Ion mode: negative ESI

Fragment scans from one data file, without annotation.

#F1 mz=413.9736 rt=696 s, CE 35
345.9853  1000
346.9015  42
346.9886  100

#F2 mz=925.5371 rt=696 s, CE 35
636.3717  216
666.3826  395
667.3848  51
877.5133  63
895.5244  1000
896.5272  227
907.5239  238
908.5222  46

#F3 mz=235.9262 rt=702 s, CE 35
101.9409  395
145.9306  1000

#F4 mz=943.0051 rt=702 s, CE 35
477.2472  49
659.3523  51
743.3480  67
773.3575  92
906.9877  57
907.4872  67
912.9912  162
913.4927  174
913.9944  73
918.9919  243
919.4927  240
919.9926  96
921.9913  86
922.4936  71
927.9971  1000
928.4982  956
928.9994  332
933.9957  43

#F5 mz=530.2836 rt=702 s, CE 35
187.1085  59
197.1293  94
199.0722  173
217.1190  216
241.1191  838
242.1225  64
288.1561  221
312.1563  50
399.1882  171
500.2714  151
512.2717  1000
513.2747  176

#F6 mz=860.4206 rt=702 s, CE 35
721.3389  116
721.8412  121
734.3468  76
734.8482  71
743.3524  191
743.8539  201
744.3559  66
829.4000  260
829.9011  259
830.4009  110
838.4069  45
838.9059  40
842.4087  201
842.9042  393
843.4044  238
851.4128  1000
851.9144  476
852.4159  75

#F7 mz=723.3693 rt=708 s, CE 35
569.2936  53
599.3039  188
600.3059  47
686.3492  333
686.8507  259
687.3515  110
692.3486  120
692.8479  79
693.3527  75
699.3562  60
701.3544  1000
701.8557  737
702.3567  275
708.3619  468
708.8635  338
709.3649  86
714.3624  153
714.8611  101

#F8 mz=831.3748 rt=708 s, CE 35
752.3097  108
769.3362  386
770.3393  99
787.3467  71
796.3367  140
813.3624  1000
814.3638  215

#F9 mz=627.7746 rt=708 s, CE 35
275.1034  51
380.2048  155
609.7623  65
618.7678  1000
619.2689  508
619.7699  109

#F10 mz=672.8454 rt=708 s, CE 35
422.2632  99
569.2925  76
599.3048  191
600.3067  55
642.8330  121
643.3342  91
643.8367  45
648.8330  119
649.3331  95
651.8328  61
657.8384  1000
658.3397  616
658.8414  190
663.8386  211
664.3371  163
664.8367  54

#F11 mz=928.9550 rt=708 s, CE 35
664.2938  89
746.3391  406
746.8405  312
747.3419  104
752.3393  113
761.3441  1000
761.8457  660
762.3464  198
840.3838  255
841.3871  92
904.9419  475
905.4431  395
905.9435  114
910.9402  263
911.4428  212
913.9466  179
914.4483  160
919.9469  199

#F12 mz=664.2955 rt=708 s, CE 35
488.2144  252
489.2170  51
503.1891  53
532.2406  512
533.2430  71
550.2513  45
602.2570  430
603.2569  45
618.9086  44
620.2676  779
621.2701  132
633.8203  59
642.8260  50
646.2832  1000
646.7451  52
647.2758  56
647.2818  50
655.8335  51

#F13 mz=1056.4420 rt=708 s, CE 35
592.2159  60
1021.4061  143
1022.4080  61
1038.4308  1000
1039.4332  370

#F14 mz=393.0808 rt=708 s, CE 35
175.0242  40
202.0243  116
217.0477  1000
218.0512  79
241.0690  68
281.1002  82
324.9242  51
324.9855  62
325.0209  49
331.0798  76
333.0589  72
346.9593  92
364.9708  122
375.0693  110

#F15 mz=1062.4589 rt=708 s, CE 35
598.2322  52
930.4048  112
931.4080  43
1027.4215  110
1028.4238  44
1044.4475  1000
1045.4503  328

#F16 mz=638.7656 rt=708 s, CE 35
231.1245  124
362.1947  78
380.2048  1000
381.2070  139
426.1284  78
502.8583  50
570.8457  109
620.2691  54
629.7585  753
630.2604  362
630.7610  63

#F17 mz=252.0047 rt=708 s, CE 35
138.9291  58
194.0457  461
195.0490  44
216.0276  1000
217.0311  90
235.9771  281

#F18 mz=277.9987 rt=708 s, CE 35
234.0084  47
259.9876  1000
260.9911  78
277.9982  75

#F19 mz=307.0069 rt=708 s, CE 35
106.9813  66
124.0078  263
149.9869  47
199.0183  40
230.0367  41
234.9853  212
238.9317  69
261.0010  51
263.0163  44
263.8659  79
288.9957  1000
289.9987  72

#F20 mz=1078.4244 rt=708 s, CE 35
614.1970  53
893.3170  44
946.3708  116
947.3762  45
1018.3896  68
1043.3877  168
1060.4131  1000
1061.4142  312

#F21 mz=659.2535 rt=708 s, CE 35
352.1512  169
370.1614  51
467.1778  688
468.1808  94
623.2307  206
641.2412  1000
642.2442  137

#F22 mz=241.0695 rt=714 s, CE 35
89.0244  98
129.0168  57
129.0555  1000
130.0588  48
197.0795  154

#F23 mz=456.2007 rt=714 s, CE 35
388.9714  46
396.1789  1000
397.1821  125
410.1945  68

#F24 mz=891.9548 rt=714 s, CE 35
654.3097  48
736.8546  313
737.3576  297
737.8564  73
745.8597  226
746.3614  157
755.3778  79
759.8866  73
760.3877  53
768.8917  49
847.2754  91
861.9362  62
865.4343  65
873.9421  1000
874.4421  837
874.9419  274
882.9468  214
883.4482  66

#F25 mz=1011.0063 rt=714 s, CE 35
748.8509  254
799.4387  252
875.4736  242
942.0043  275
942.5061  297
957.0096  279
957.5107  273
979.0016  328
979.5048  308
986.9936  361
987.4902  779
987.9896  611
988.4885  308
993.4895  442
993.9889  365
995.9981  993
996.4994  1000
997.0004  446

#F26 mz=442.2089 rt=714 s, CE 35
151.0759  1000
152.0791  75
157.0136  84
175.0240  60
231.9673  65
290.1241  84
290.9550  63
306.9188  109
312.0293  215
313.0376  396
373.9005  90
375.0225  68
382.1866  153
395.9759  67
396.9512  59
396.9888  68
424.1973  826
425.2002  129

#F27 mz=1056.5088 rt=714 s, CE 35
957.4792  389
958.4826  212
1002.9863  133
1008.9795  292
1009.4794  270
1009.9790  135
1017.4902  840
1017.9910  1000
1018.4920  497
1023.4902  250
1023.9900  314
1024.4882  157
1032.4952  379
1032.9958  431
1033.4967  178
1041.5005  626
1042.0016  632
1042.5021  319

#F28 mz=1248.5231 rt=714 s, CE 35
554.2686  72
581.2336  89
706.2804  40
1005.4393  50
1009.4108  57
1027.4207  673
1028.4238  254
1045.4325  49
1188.4888  89
1189.4935  40
1206.5001  92
1212.5074  43
1213.4926  47
1228.5165  51
1230.5117  1000
1231.5132  378

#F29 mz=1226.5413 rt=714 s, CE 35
576.2504  45
925.4494  47
987.4285  63
1005.4390  460
1006.4418  182
1052.4288  58
1070.4395  47
1166.5087  71
1190.5188  334
1191.5193  173
1208.5294  1000
1209.5316  393

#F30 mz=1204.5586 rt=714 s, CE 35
903.4680  71
965.4470  64
983.4573  338
984.4606  131
1012.4365  50
1030.4470  126
1031.4502  46
1048.4576  57
1144.5261  61
1150.5269  46
1168.5372  561
1169.5385  283
1186.5483  1000
1187.5505  454
